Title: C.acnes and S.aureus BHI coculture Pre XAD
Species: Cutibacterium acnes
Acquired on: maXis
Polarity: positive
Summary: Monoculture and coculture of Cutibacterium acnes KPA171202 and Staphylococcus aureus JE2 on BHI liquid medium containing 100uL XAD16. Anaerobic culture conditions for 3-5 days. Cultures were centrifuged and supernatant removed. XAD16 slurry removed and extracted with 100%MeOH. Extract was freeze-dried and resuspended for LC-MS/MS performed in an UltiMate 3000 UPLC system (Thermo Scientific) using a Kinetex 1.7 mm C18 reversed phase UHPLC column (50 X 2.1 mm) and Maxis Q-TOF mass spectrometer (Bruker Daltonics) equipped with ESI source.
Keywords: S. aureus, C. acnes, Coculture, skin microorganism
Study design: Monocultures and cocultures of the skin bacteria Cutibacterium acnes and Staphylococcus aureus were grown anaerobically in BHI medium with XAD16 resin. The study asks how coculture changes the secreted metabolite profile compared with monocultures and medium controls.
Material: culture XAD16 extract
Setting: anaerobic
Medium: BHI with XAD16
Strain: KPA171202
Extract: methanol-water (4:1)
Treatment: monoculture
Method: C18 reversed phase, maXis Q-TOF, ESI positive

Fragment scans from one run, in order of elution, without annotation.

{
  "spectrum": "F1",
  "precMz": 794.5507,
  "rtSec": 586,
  "peaks": [[130.0979,2],[132.1019,22],[132.9852,2],[136.0625,4],[439.2047,9],[440.2059,5],[495.2663,77],[496.2720,23],[497.2806,5],[551.3270,100],[552.3306,36],[553.3371,5],[607.3904,96],[608.3947,40],[609.3974,11],[663.4511,63],[664.4564,34],[665.4608,8]]
}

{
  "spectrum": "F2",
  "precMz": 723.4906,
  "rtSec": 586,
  "peaks": [[439.2027,9],[495.2658,49],[496.2686,14],[497.2719,3],[551.3278,51],[552.3333,19],[553.3365,3],[607.3900,36],[608.3939,14],[609.3945,4],[663.4530,20],[664.4536,10],[665.4607,3],[685.4334,100],[686.4390,25]]
}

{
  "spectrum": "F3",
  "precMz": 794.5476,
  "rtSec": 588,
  "peaks": [[130.0866,2],[132.1024,25],[132.9876,5],[439.2008,10],[440.2088,4],[495.2658,59],[496.2698,18],[497.2741,5],[551.3276,92],[552.3333,33],[553.3355,6],[607.3914,100],[608.3922,38],[609.3958,10],[663.4539,73],[664.4577,31],[665.4570,4]]
}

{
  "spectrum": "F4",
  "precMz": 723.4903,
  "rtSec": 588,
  "peaks": [[439.2030,8],[440.2043,2],[495.2650,47],[496.2697,16],[497.2710,3],[551.3281,51],[552.3311,20],[553.3333,3],[607.3894,41],[608.3936,18],[609.3975,3],[663.4529,21],[664.4583,9],[665.4614,2],[685.4347,100],[686.4375,26]]
}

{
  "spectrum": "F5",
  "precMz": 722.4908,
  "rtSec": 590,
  "peaks": [[383.1410,3],[439.2015,18],[440.2051,6],[495.2650,97],[496.2680,29],[497.2724,5],[551.3274,100],[552.3307,35],[553.3340,7],[607.3901,72],[608.3932,29],[609.3964,5],[663.4520,35],[664.4553,18],[665.4605,4],[685.4348,88],[686.4380,5]]
}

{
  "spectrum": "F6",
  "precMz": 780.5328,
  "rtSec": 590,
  "peaks": [[115.0867,2],[116.0717,7],[118.0867,12],[118.1226,2],[120.0988,2],[439.1986,13],[440.2074,2],[495.2660,77],[496.2691,25],[497.2711,3],[551.3304,100],[552.3321,37],[553.3347,7],[607.3933,92],[608.3973,28],[609.3942,5],[610.3941,3],[663.4519,58],[664.4585,26],[665.4578,4]]
}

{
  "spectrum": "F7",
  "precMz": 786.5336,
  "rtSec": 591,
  "peaks": [[105.0731,4],[122.0983,3],[123.0942,4],[124.0405,2],[124.0876,100],[125.0821,31],[126.0765,5],[439.2065,2],[495.2679,21],[496.2699,7],[551.3289,21],[552.3309,9],[553.3434,3],[607.3895,17],[608.3983,9],[609.3959,2],[663.4518,8],[664.4595,5]]
}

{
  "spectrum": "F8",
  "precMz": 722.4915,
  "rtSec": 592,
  "peaks": [[383.1400,3],[439.2042,19],[440.2064,5],[495.2654,100],[496.2690,30],[497.2729,5],[551.3287,98],[552.3317,36],[553.3350,6],[607.3914,78],[608.3942,30],[609.3991,7],[663.4540,40],[664.4565,17],[665.4568,4],[685.4357,89],[686.4413,5]]
}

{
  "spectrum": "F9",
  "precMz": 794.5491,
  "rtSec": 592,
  "peaks": [[132.1018,15],[439.2055,8],[440.2104,3],[495.2649,71],[496.2714,20],[497.2716,3],[551.3299,93],[552.3337,31],[553.3371,6],[607.3942,100],[608.3956,43],[609.4003,8],[663.4572,70],[664.4600,33],[665.4610,8]]
}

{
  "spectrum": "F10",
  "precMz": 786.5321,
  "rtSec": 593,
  "peaks": [[105.0691,5],[123.0912,3],[124.0869,100],[125.0828,29],[126.0786,3],[439.2029,4],[495.2674,18],[496.2692,9],[551.3289,21],[552.3351,8],[553.3392,4],[607.3915,18],[608.3913,6],[609.3959,3],[663.4504,10],[664.4583,7],[665.4496,3]]
}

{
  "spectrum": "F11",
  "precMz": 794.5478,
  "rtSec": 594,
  "peaks": [[130.0891,2],[132.1023,20],[439.2027,11],[440.2066,2],[495.2643,70],[496.2683,23],[497.2767,4],[551.3287,99],[552.3319,37],[553.3349,8],[607.3904,100],[608.3935,36],[609.3986,9],[663.4528,65],[664.4566,31],[665.4568,7]]
}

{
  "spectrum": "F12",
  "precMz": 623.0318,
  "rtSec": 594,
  "peaks": [[269.9366,5],[287.9488,4],[289.9446,6],[290.9269,4],[291.9403,4],[331.9531,10],[351.9608,7],[353.9543,5],[373.9636,4],[393.9712,20],[413.9776,11],[415.9740,12],[455.9882,16],[457.9873,7],[475.9944,20],[477.9909,37],[478.9911,4],[540.0068,100],[541.0101,11],[558.0192,36],[559.0209,4],[623.0331,92]]
}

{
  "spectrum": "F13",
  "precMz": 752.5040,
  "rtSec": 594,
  "peaks": [[248.1688,3],[353.2832,3],[383.1453,3],[384.1390,4],[439.2049,15],[440.2147,4],[495.2650,94],[496.2711,39],[497.2768,10],[551.3287,100],[552.3348,40],[553.3258,7],[553.3451,7],[607.3936,70],[607.5036,3],[608.3880,25],[609.3948,18],[663.4532,44],[664.4648,16],[665.4416,5],[685.4392,15],[686.4403,5]]
}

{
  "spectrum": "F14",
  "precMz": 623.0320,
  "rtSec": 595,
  "peaks": [[125.9914,5],[287.9463,5],[289.9423,6],[329.9583,5],[331.9542,12],[351.9597,8],[353.9540,5],[373.9643,5],[393.9695,21],[395.9665,4],[413.9766,16],[415.9727,14],[455.9859,21],[457.9846,6],[475.9923,25],[477.9885,41],[478.9887,5],[540.0063,100],[541.0078,12],[558.0158,34],[559.0185,4],[623.0324,100]]
}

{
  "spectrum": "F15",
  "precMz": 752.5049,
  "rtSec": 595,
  "peaks": [[165.0052,3],[173.1525,3],[207.1354,3],[278.1006,3],[400.1684,3],[439.2061,12],[495.2668,78],[496.2715,21],[497.2627,4],[551.3288,100],[552.3326,43],[553.3418,12],[554.3188,3],[607.3929,81],[608.3957,30],[609.4028,3],[663.4503,45],[664.4602,23],[685.4242,11],[686.4385,6],[749.6666,3]]
}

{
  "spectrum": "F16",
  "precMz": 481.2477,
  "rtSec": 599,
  "peaks": [[137.0583,31],[137.1298,28],[140.1415,27],[146.1039,29],[197.0746,27],[236.1290,27],[243.0903,31],[275.0710,39],[295.1724,29],[365.3111,32],[425.1766,40],[426.1843,38],[434.2019,100],[478.2655,27],[479.2221,26]]
}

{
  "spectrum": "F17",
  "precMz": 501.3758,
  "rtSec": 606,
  "peaks": [[147.1127,5],[184.1148,4],[197.0724,5],[212.0085,5],[212.1440,5],[256.0543,5],[273.1403,4],[366.1354,5],[383.1185,5],[461.2740,12],[463.2841,4],[485.3076,7],[501.3726,100]]
}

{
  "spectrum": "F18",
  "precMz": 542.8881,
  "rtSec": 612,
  "peaks": [[115.0749,13],[149.0215,10],[157.1221,100],[158.1275,17],[177.1130,13],[186.1248,12],[215.1616,14],[216.1011,11],[229.1159,10],[234.1794,12],[257.2712,15],[277.2114,10],[285.2974,12],[295.1555,17],[295.1853,14],[311.2984,22],[370.2625,12],[371.2461,16],[372.2507,12],[411.2625,17],[540.5300,31],[541.2189,24]]
}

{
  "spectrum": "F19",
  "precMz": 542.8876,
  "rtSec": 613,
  "peaks": [[99.0793,43],[101.0997,15],[115.0748,24],[117.0966,20],[157.1217,100],[183.0618,20],[211.0984,20],[215.1565,16],[249.1545,17],[256.2610,29],[295.1902,23],[311.2910,45],[312.2938,21],[353.2238,18],[371.2520,22],[400.3880,16],[429.2841,25],[430.2801,18],[482.3780,29],[487.3228,20],[540.5432,40],[541.2960,19]]
}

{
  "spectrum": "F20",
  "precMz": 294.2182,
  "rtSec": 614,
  "peaks": [[121.1018,8],[125.0721,14],[134.0945,9],[136.1047,6],[137.0723,12],[150.1266,7],[158.0588,8],[163.0955,8],[164.1099,7],[165.1100,7],[169.9930,7],[191.1159,15],[193.1278,12],[213.1156,9],[221.1646,46],[237.1276,8],[247.1402,9],[248.1472,17],[249.1593,100],[250.1638,8],[256.2611,7],[294.2166,39]]
}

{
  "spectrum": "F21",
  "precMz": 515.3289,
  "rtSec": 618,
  "peaks": [[132.9834,4],[138.0731,4],[215.0436,12],[259.0710,5],[291.0793,38],[309.1664,5],[313.1240,4],[347.1390,67],[348.1453,7],[349.1449,4],[381.1989,4],[403.2030,100],[404.2015,9],[459.2615,13],[460.2779,5],[461.2696,5],[513.3748,7],[513.4133,5]]
}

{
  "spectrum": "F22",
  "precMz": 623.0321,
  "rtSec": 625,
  "peaks": [[287.9482,5],[289.9442,6],[291.9387,5],[331.9552,10],[333.9557,4],[351.9616,8],[353.9557,4],[393.9705,21],[395.9672,5],[411.9818,4],[413.9781,13],[415.9732,14],[416.9627,4],[455.9874,19],[457.9810,8],[475.9936,21],[477.9890,37],[478.9912,4],[540.0069,94],[541.0117,10],[558.0161,32],[623.0327,100]]
}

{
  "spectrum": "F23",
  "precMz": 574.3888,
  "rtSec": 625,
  "peaks": [[99.0812,5],[132.1100,5],[153.9778,5],[157.1246,38],[158.1259,6],[171.0632,8],[175.1321,6],[188.0999,6],[191.0984,5],[197.0792,6],[206.1382,5],[227.0969,5],[295.0551,6],[295.1837,8],[299.1227,5],[313.1930,6],[368.1290,10],[372.2521,7],[429.2787,9],[527.3506,7],[572.0229,16],[574.3890,100]]
}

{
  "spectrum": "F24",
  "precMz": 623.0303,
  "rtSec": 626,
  "peaks": [[125.9924,5],[269.9398,6],[274.9353,5],[289.9440,7],[290.9308,6],[291.9398,6],[329.9580,5],[331.9596,16],[351.9637,11],[353.9601,6],[393.9761,22],[395.9700,4],[413.9846,16],[415.9780,15],[455.9966,20],[457.9870,7],[476.0022,24],[477.9933,45],[478.9853,5],[540.0145,100],[541.0286,14],[558.0279,32]]
}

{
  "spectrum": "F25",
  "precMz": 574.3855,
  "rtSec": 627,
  "peaks": [[115.0757,4],[123.1214,4],[157.1189,13],[177.0559,4],[189.1179,4],[215.1622,7],[233.1666,5],[255.1531,4],[305.1186,4],[313.1888,5],[331.1202,4],[371.2265,4],[389.2428,4],[429.2772,8],[430.2804,4],[441.2421,3],[545.3606,4],[563.3691,5],[571.5049,5],[572.3978,3],[572.4472,4],[574.3834,100]]
}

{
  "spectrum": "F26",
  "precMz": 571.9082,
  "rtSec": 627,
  "peaks": [[99.0807,25],[115.0736,25],[117.0966,31],[118.0891,17],[157.1236,100],[215.1673,57],[233.1723,21],[249.1198,19],[273.2021,18],[284.2938,15],[285.3042,19],[302.3094,14],[311.2922,25],[313.2018,18],[389.2658,17],[429.2753,31],[505.3345,17],[568.5791,22],[569.2944,15],[569.3281,23],[569.4092,14],[569.5694,25]]
}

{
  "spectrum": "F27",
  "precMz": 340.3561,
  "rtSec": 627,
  "peaks": [[97.1024,7],[100.0762,7],[107.0836,17],[121.0402,6],[152.0651,5],[163.1136,5],[181.0631,7],[194.1178,6],[294.1673,5],[296.1090,7],[311.2183,5],[338.2898,9],[340.3582,100]]
}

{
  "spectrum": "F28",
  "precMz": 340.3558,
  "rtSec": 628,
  "peaks": [[102.0948,5],[120.0970,5],[145.1365,4],[180.0959,5],[181.0649,4],[182.0952,5],[187.1502,4],[191.0775,4],[192.1505,5],[199.0915,7],[254.2499,8],[280.1156,4],[294.1628,6],[321.1638,4],[338.2905,12],[338.3520,5],[340.3562,100]]
}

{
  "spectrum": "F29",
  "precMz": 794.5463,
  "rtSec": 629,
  "peaks": [[99.0800,5],[130.0863,5],[130.1570,4],[132.0987,17],[166.0831,4],[184.0765,5],[205.1651,4],[299.2547,5],[395.1348,4],[439.1664,5],[439.1998,8],[440.2035,7],[495.2631,58],[496.2687,21],[551.3280,81],[552.3334,31],[553.3338,5],[607.3849,100],[608.3974,40],[663.4528,96],[664.4570,41],[665.4619,19]]
}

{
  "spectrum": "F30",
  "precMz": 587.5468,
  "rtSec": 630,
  "peaks": [[118.0900,3],[120.0794,2],[130.0018,2],[173.0951,3],[177.1019,2],[281.1756,3],[282.1558,2],[309.2094,2],[311.9460,3],[322.3098,3],[333.1884,4],[391.0374,2],[399.1647,3],[433.2325,2],[455.9843,5],[558.0107,17],[559.0175,5],[585.0650,3],[585.4232,3],[585.4702,4],[586.0449,5],[587.5424,100]]
}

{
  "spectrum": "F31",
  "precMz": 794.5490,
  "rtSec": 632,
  "peaks": [[131.0869,5],[132.1044,9],[134.0695,6],[145.0219,5],[245.0611,5],[250.1906,7],[287.2579,6],[353.1038,8],[439.1971,8],[495.2679,30],[496.2696,13],[551.3264,63],[552.3325,30],[553.3402,8],[607.3935,100],[608.3903,37],[609.4037,7],[611.2426,5],[663.4502,89],[664.4573,44],[665.4554,13],[790.5242,5]]
}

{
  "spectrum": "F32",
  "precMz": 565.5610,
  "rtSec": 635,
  "peaks": [[109.1043,7],[183.0702,5],[229.1491,4],[256.0693,5],[267.2692,4],[269.9797,4],[281.3000,10],[282.2766,100],[283.2811,17],[284.2990,4],[299.3030,15],[300.3078,10],[309.3251,17],[310.3112,100],[311.3112,21],[312.3209,10],[327.3392,10],[328.3385,5],[416.1327,4],[519.2492,5],[563.3604,5],[565.5637,5]]
}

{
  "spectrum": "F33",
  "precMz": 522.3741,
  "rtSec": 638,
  "peaks": [[132.0919,14],[132.1088,23],[133.0031,5],[149.0154,100],[150.0183,14],[150.0435,13],[151.0535,5],[158.1070,6],[166.0907,7],[167.0211,12],[167.0543,8],[240.2019,5],[263.1262,6],[303.1292,7]]
}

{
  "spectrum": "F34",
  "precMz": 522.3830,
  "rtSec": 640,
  "peaks": [[132.1025,27],[139.0898,5],[149.0226,100],[150.0253,10],[151.1461,5],[191.0397,5],[209.1194,6],[214.0760,5],[257.0420,5],[265.1840,5],[307.1065,5],[310.3142,6],[435.2798,5],[476.2729,5]]
}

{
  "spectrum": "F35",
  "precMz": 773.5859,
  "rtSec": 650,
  "peaks": [[99.0478,3],[118.0854,4],[120.0810,3],[135.0798,4],[167.0536,3],[219.1752,88],[220.1764,13],[221.1850,3],[227.0267,3],[230.1633,5],[234.0218,3],[235.0610,4],[303.1958,4],[305.1931,3],[334.1653,3],[425.1686,4],[453.2860,5],[455.2926,5],[509.3463,5],[511.3601,6],[568.2640,3],[773.5811,100]]
}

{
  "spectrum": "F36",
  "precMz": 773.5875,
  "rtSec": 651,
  "peaks": [[121.0610,4],[163.1150,13],[179.0654,8],[184.1296,4],[219.1734,100],[220.1788,18],[231.1001,5],[245.0956,3],[247.0817,4],[262.0077,4],[283.1348,4],[300.0155,4],[305.1870,5],[357.2166,4],[371.0957,4],[378.3238,4],[509.3394,14],[511.3546,4],[559.5033,4],[582.2476,4],[770.6413,4],[773.5861,95]]
}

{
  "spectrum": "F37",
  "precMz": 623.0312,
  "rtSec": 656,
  "peaks": [[248.9779,6],[287.9485,4],[289.9416,8],[291.9370,5],[331.9528,10],[351.9604,8],[352.9456,4],[353.9559,5],[373.9635,5],[393.9684,20],[395.9656,6],[413.9778,16],[415.9732,13],[455.9830,18],[457.9807,8],[475.9970,21],[477.9885,35],[478.9893,6],[540.0056,95],[541.0068,12],[558.0140,35],[623.0306,100]]
}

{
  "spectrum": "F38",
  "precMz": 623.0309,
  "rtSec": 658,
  "peaks": [[204.9722,7],[247.9328,5],[269.9370,4],[287.9469,7],[289.9433,8],[331.9548,8],[351.9558,8],[353.9512,5],[373.9676,4],[393.9726,21],[413.9770,16],[415.9704,17],[455.9883,24],[457.9839,9],[475.9944,25],[477.9872,45],[478.9893,4],[540.0064,100],[541.0100,12],[558.0157,32],[559.0169,5],[623.0328,98]]
}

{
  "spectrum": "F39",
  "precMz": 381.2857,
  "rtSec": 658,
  "peaks": [[112.0785,9],[126.0911,10],[157.1292,10],[176.0711,7],[206.1141,12],[219.1433,9],[225.1644,7],[226.1625,9],[234.1091,35],[235.1414,7],[236.1297,19],[263.1375,11],[291.1730,47],[292.1877,8],[293.1782,12],[306.2292,7],[308.1866,9],[336.2301,48],[337.2457,8],[379.1787,11],[379.2748,10],[381.2841,100]]
}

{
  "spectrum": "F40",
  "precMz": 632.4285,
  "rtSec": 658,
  "peaks": [[117.0894,5],[157.1200,25],[158.1240,10],[175.1376,3],[178.1128,3],[191.1757,4],[203.1013,4],[215.1634,7],[231.1119,3],[233.1764,6],[267.0103,3],[291.2197,4],[313.2751,3],[355.1143,3],[371.2410,8],[427.2766,3],[603.4087,3],[621.4196,6],[629.5424,4],[629.5894,4],[630.5530,5],[632.4286,100]]
}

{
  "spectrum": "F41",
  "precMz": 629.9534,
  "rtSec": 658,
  "peaks": [[118.0970,22],[157.1213,100],[158.1251,25],[200.0728,16],[210.1102,19],[215.1627,47],[225.0466,18],[233.1703,39],[273.2126,24],[291.0640,17],[353.2344,20],[355.0692,17],[371.2411,37],[389.2463,21],[429.2752,21],[429.3103,17],[487.3233,18],[505.3540,20],[545.3561,20],[563.3588,22],[603.4043,19],[621.4131,20]]
}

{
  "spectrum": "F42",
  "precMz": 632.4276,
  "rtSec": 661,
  "peaks": [[157.1228,19],[158.1270,2],[175.1347,3],[177.1175,3],[197.1183,3],[215.1673,5],[229.1483,3],[233.1750,8],[235.1318,3],[235.1682,3],[273.2063,4],[295.1852,5],[331.2509,3],[353.2276,3],[371.2438,3],[411.2900,2],[429.2813,8],[430.2840,3],[487.3224,3],[505.3352,3],[630.2571,3],[632.4304,100]]
}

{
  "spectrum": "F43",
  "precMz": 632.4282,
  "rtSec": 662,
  "peaks": [[115.0791,9],[117.0944,4],[118.0828,4],[157.1220,46],[175.1314,5],[206.1466,5],[207.1452,4],[215.1702,12],[233.1774,4],[313.1772,4],[313.1991,5],[353.2266,4],[371.2333,5],[411.2277,4],[411.2915,4],[429.2816,6],[430.2819,4],[585.3970,4],[629.4346,5],[629.5866,4],[630.5706,7],[632.4368,100]]
}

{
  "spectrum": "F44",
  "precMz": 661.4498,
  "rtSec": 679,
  "peaks": [[115.0740,3],[120.0822,5],[153.1003,4],[157.1232,14],[176.0919,4],[206.1460,7],[215.1435,5],[215.1629,6],[230.1227,4],[233.1813,4],[252.0235,4],[273.2071,4],[313.1967,4],[321.0103,4],[322.9771,4],[372.2386,4],[405.1939,4],[420.1204,3],[429.2851,8],[657.9080,4],[659.5342,6],[661.4543,100]]
}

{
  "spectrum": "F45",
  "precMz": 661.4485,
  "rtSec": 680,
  "peaks": [[155.0824,4],[157.1215,29],[158.1250,4],[191.0345,4],[215.1629,8],[273.2117,6],[278.2132,4],[331.2392,4],[353.2315,6],[371.2401,8],[429.2784,7],[481.3881,4],[485.2934,4],[487.3097,5],[489.3511,6],[545.3652,6],[599.3328,4],[640.4631,4],[658.3574,4],[659.4984,10],[659.5386,10],[661.4532,100]]
}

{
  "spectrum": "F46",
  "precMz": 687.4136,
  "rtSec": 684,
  "peaks": [[233.2200,5],[327.1719,5],[329.1920,5],[685.3856,5],[685.4376,30],[687.4131,100]]
}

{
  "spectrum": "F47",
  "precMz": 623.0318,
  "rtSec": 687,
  "peaks": [[125.9913,6],[204.9731,7],[269.9434,6],[289.9410,9],[290.9384,6],[329.9528,7],[331.9520,23],[351.9660,10],[353.9608,8],[373.9676,8],[393.9687,32],[413.9758,11],[415.9756,16],[455.9857,18],[457.9803,9],[476.0030,17],[477.9882,48],[478.9887,6],[540.0023,92],[541.0225,13],[558.0143,30],[623.0241,100]]
}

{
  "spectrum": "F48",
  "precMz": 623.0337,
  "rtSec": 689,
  "peaks": [[267.9445,6],[289.9432,9],[290.0041,6],[291.9340,7],[311.9423,7],[331.9507,18],[351.9612,14],[352.9425,8],[353.9536,6],[393.9676,34],[413.9716,15],[415.9693,15],[455.9875,26],[457.9888,11],[475.9912,21],[477.9912,32],[478.9953,9],[540.0043,100],[541.0066,13],[558.0081,33],[559.0094,6],[623.0333,92]]
}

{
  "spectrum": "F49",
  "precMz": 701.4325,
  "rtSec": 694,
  "peaks": [[101.0562,5],[175.0890,5],[175.1452,5],[230.0898,5],[378.2809,5],[383.2451,5],[457.2212,5],[500.3132,5],[701.4387,100]]
}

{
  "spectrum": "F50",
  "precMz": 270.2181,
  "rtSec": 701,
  "peaks": [[97.0654,5],[98.0599,7],[99.0481,5],[122.0956,4],[126.0927,18],[132.9852,5],[138.0903,10],[140.1084,30],[160.1165,5],[167.1144,16],[168.1019,59],[169.0846,13],[178.1212,6],[189.1091,11],[207.1480,14],[208.1583,9],[210.1149,5],[224.1282,15],[225.1605,100],[226.1449,33],[230.1396,4],[270.2173,17]]
}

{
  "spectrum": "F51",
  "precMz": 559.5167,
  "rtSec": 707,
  "peaks": [[132.9868,8],[212.1578,8],[243.1264,5],[263.0772,5],[557.4426,29],[559.5171,100]]
}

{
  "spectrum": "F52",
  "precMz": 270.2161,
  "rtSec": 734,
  "peaks": [[97.0645,6],[98.0584,12],[112.0716,12],[126.0914,10],[128.0402,5],[138.0904,8],[140.1104,51],[141.0980,9],[155.0701,6],[167.1183,25],[168.1021,35],[169.0780,9],[182.0776,6],[197.1336,5],[207.1500,17],[210.1198,11],[224.1273,10],[225.1062,12],[225.1639,100],[226.1407,59],[230.1434,7],[270.2178,22]]
}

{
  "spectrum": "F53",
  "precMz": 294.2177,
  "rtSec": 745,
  "peaks": [[125.0695,20],[131.0089,7],[137.0772,13],[162.0873,7],[164.1057,6],[164.9954,5],[173.0797,6],[190.1589,6],[193.1356,5],[219.1518,10],[221.1653,31],[222.1711,5],[235.1250,7],[237.1195,8],[238.1223,5],[247.1420,20],[249.1583,100],[250.1591,14],[254.2909,7],[292.2057,11],[294.2216,26]]
}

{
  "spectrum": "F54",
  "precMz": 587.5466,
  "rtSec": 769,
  "peaks": [[227.1006,5],[272.9779,6],[368.1268,5],[586.0314,6],[587.5457,100]]
}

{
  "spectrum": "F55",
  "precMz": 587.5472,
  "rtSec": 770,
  "peaks": [[155.0233,4],[176.0755,5],[193.0991,4],[199.1397,4],[219.9985,5],[222.0112,5],[283.1015,4],[288.0855,7],[321.2489,4],[444.1165,4],[450.1334,13],[526.2194,5],[585.4127,7],[587.5482,100]]
}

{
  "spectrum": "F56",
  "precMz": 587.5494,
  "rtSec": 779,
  "peaks": [[151.1525,3],[160.0400,3],[176.0608,4],[191.1441,3],[235.0698,3],[317.0336,3],[371.1969,3],[443.2763,3],[585.4080,3],[585.5863,3],[587.5482,100]]
}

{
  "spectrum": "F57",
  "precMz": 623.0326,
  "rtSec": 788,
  "peaks": [[269.9384,4],[289.9420,7],[291.9413,5],[292.9195,4],[331.9534,11],[351.9584,9],[353.9547,6],[373.9659,4],[393.9682,17],[395.9652,4],[411.9778,4],[413.9764,13],[415.9720,13],[455.9896,18],[457.9884,7],[475.9913,18],[477.9885,44],[478.9848,6],[540.0050,100],[541.0065,11],[558.0156,34],[623.0316,97]]
}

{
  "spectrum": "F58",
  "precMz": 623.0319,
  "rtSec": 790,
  "peaks": [[204.9742,4],[269.9375,4],[289.9424,5],[290.9280,4],[309.9499,5],[331.9525,12],[351.9595,11],[353.9546,5],[393.9696,24],[395.9674,4],[413.9777,15],[415.9729,14],[455.9876,22],[457.9826,6],[475.9929,27],[477.9890,37],[478.9874,6],[540.0062,100],[541.0084,12],[558.0170,33],[559.0193,4],[623.0314,99]]
}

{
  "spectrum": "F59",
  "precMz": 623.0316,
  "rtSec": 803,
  "peaks": [[269.9393,4],[289.9441,5],[291.9388,4],[311.9489,4],[331.9542,13],[333.9505,5],[351.9616,7],[353.9585,6],[373.9639,5],[393.9712,21],[395.9661,5],[413.9791,14],[415.9732,13],[455.9886,20],[457.9844,6],[475.9934,22],[477.9899,38],[478.9903,4],[540.0065,100],[541.0071,13],[558.0171,35],[623.0330,96]]
}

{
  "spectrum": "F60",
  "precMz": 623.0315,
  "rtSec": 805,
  "peaks": [[269.9382,4],[287.9481,4],[289.9442,6],[291.9394,4],[311.9459,4],[331.9526,13],[351.9597,8],[353.9545,4],[373.9635,4],[393.9700,20],[413.9771,14],[415.9720,12],[455.9869,21],[457.9826,6],[475.9931,22],[477.9890,40],[478.9871,5],[540.0058,100],[541.0093,12],[558.0167,35],[559.0222,4],[623.0322,95]]
}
